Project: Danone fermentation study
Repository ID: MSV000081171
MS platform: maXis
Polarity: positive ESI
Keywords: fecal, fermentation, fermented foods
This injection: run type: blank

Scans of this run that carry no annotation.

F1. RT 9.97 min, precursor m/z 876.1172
117.0890:17;286.8587:21;302.2092:17;337.1115:18;533.2458:15;593.2717:17;821.5601:16;872.5712:100;873.0743:82;873.5999:92;874.0963:68;874.5820:18;874.6162:20;876.1103:25

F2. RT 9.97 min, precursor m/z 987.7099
81.0327:19;87.0408:15;117.0921:28;175.1331:19;292.2299:13;337.1052:26;371.2348:19;394.9678:16;591.3599:13;940.6412:14;965.6813:22;967.1885:13;986.1880:26;987.7110:100

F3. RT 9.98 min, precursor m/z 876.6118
99.0794:14;158.9651:16;351.2219:14;389.2597:15;534.2639:15;594.2691:23;595.2767:14;670.9632:16;855.5961:24;872.5746:52;873.0739:59;873.5979:100;874.0993:63;874.6240:56

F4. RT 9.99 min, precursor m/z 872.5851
87.0440:25;101.0960:20;337.1127:19;533.2551:36;554.8713:17;559.5283:18;592.2682:40;593.2748:83;594.2748:18;870.0946:19;870.1256:25;870.5960:19;870.9287:20;872.5723:100

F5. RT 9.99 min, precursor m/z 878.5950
99.0833:6;157.1199:7;219.0181:4;264.1823:6;496.3190:4;553.8604:4;855.5930:7;858.0596:4;874.6121:10;875.0914:4;875.2435:5;876.1141:28;876.6196:34;878.5983:100

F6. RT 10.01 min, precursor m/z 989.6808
81.0301:4;87.0431:6;99.0788:3;117.0918:4;319.2156:2;337.1111:3;965.6527:3;966.1588:4;966.6528:6;986.1789:18;986.6837:25;987.1962:26;987.7004:19;989.6771:100

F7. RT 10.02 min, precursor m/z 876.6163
99.0820:16;157.1210:29;175.1333:17;534.2576:23;593.2687:13;594.2649:18;855.5909:15;856.0979:16;872.5896:67;873.0792:84;873.5924:100;874.0995:77;874.6012:43;876.6229:58

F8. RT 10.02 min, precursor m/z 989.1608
87.0435:15;117.0930:6;157.1249:3;175.1293:3;965.6441:5;966.1444:7;966.6644:2;984.7163:3;985.7283:4;986.0757:4;986.1875:28;986.6801:41;987.1959:33;989.1631:100

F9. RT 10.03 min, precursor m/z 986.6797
87.0439:62;175.1328:28;203.1267:10;255.1601:13;371.2403:20;647.3997:10;901.5962:15;965.6528:24;966.1541:52;966.6617:26;983.6970:12;984.2043:16;984.7131:24;986.6851:100

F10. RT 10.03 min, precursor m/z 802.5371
87.0445:26;99.0754:8;337.1039:8;704.0223:6;745.2296:8;782.7004:7;783.8683:12;787.8638:9;799.5513:7;799.7033:6;800.0288:7;800.5624:23;800.8853:33;802.5366:100

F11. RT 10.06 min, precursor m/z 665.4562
81.0300:45;87.0423:100;117.0902:72;175.1353:47;186.1262:69;200.1221:39;215.1423:53;229.1419:45;267.1756:59;287.1817:45;409.2672:41;651.7770:35;663.4527:51;665.4603:64

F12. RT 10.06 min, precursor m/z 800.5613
87.0447:18;296.1936:19;323.2516:16;334.8951:22;336.2130:19;337.1009:25;337.9765:15;385.2467:16;423.7869:24;698.4804:17;777.0185:18;797.0350:18;798.9117:29;800.5502:100

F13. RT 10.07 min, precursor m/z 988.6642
87.0444:8;117.0924:3;145.0833:2;203.1277:4;229.1439:2;337.0981:2;965.6656:6;966.1686:6;966.6874:2;985.2380:2;986.1884:33;986.6855:28;987.0861:2;988.6620:100

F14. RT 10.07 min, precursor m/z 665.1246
81.0304:33;87.0433:100;186.1275:32;200.1274:33;215.1442:48;247.8326:31;258.1658:39;287.1840:26;331.2054:22;371.2433:23;662.4551:22;662.5915:23;663.4705:56;665.1223:28

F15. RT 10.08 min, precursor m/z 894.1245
87.0446:19;117.0924:16;291.2170:10;306.2096:9;337.1065:10;365.1374:11;417.2478:14;539.2383:11;841.2399:10;841.9150:24;891.1504:19;891.6461:18;892.1513:10;894.1255:100

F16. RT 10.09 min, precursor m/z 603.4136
101.0925:4;146.0748:4;180.9796:4;223.1001:4;267.1732:5;293.2033:7;302.2245:7;318.2229:5;337.1018:13;449.7945:5;600.4528:4;601.4688:5;601.5546:12;603.4104:100

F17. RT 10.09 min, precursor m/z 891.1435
99.0825:34;175.1329:53;264.1778:37;287.1873:43;337.1031:59;338.1018:35;384.2361:38;533.6979:34;539.2287:34;647.3737:34;701.2148:35;853.6339:33;888.6332:32;891.1414:100

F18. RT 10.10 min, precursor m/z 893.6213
81.0285:5;83.0857:7;117.0918:8;159.1245:5;175.1245:6;231.1623:6;337.0995:6;432.9342:5;751.4960:5;842.2601:14;885.9237:6;891.1412:25;891.6395:26;893.6138:100

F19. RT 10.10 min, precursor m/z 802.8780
87.0449:29;117.0928:8;203.1266:5;277.1768:9;316.2079:6;486.3045:5;787.5453:8;799.2421:5;799.5146:10;800.5470:25;800.8757:17;801.0320:5;801.2196:29;802.8720:100

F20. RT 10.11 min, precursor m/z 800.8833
87.0433:100;117.0873:21;145.0810:18;276.8462:30;277.1773:22;337.1045:19;349.2646:25;559.5063:18;797.5119:20;797.5835:24;798.2273:23;798.8923:37;799.2215:19;800.8821:96

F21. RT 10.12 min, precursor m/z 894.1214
99.0782:8;177.1151:6;229.1475:7;351.7479:8;365.2139:6;411.9690:8;841.5865:12;842.2448:10;853.5920:8;891.1318:13;891.1969:6;891.6460:18;892.1361:21;894.1199:100

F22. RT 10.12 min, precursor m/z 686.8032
81.0309:10;87.0442:14;117.0924:12;233.1861:9;244.1678:20;247.8315:12;337.1085:16;447.2834:13;626.0946:10;668.1414:11;683.4590:17;684.4414:11;684.4756:12;686.8019:100

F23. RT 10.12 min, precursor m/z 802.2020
81.0308:15;87.0411:20;229.1444:10;294.9400:11;337.1031:10;423.7592:10;476.3476:11;505.3435:9;626.9262:9;719.5024:14;799.5671:16;799.8994:10;800.5550:56;802.2094:100

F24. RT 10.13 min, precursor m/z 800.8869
87.0445:57;117.0937:18;215.1514:19;229.1436:25;233.1763:28;267.1634:15;337.1043:33;417.2490:22;588.4016:15;631.3964:20;797.5591:17;798.9058:29;799.2370:48;800.8901:100

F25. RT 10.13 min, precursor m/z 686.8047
81.0315:7;101.0959:8;117.0912:12;157.1180:6;200.1198:7;215.1428:11;226.9483:7;230.8741:8;331.2228:8;387.2531:7;467.3250:9;679.8455:8;684.4843:9;686.7965:100

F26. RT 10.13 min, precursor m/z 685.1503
87.0446:77;117.0924:58;175.1333:95;186.1216:68;244.1668:76;337.1046:100;345.1709:53;365.1396:59;366.1387:62;443.2561:56;629.7645:54;667.4203:65;679.4724:53;683.4620:63

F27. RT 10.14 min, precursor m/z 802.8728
87.0436:34;101.0953:8;175.1316:13;200.1223:9;214.1579:8;229.1475:9;591.3690:10;783.5397:8;799.8918:8;800.5436:50;800.8892:59;801.0418:9;801.2202:48;802.8766:100

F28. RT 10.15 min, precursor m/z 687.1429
117.0910:8;215.1424:5;244.1507:5;244.1731:4;337.1053:7;647.3618:5;668.1354:5;678.5150:5;684.4797:7;684.8069:5;684.9642:5;685.3550:6;685.4380:85;687.1414:100

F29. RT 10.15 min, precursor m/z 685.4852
99.0799:73;117.0887:80;157.1208:70;233.1759:86;273.1862:68;337.1040:62;367.1490:70;429.2867:92;505.3358:61;545.3671:65;667.8170:64;679.4937:100;683.4188:62;683.4574:97

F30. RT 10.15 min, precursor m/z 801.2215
87.0443:100;203.1281:27;258.1609:21;475.2940:26;521.6698:19;721.4835:27;777.5286:21;786.8467:21;798.4675:21;798.8977:38;799.2269:28;799.4953:24;799.5486:28;801.2261:52
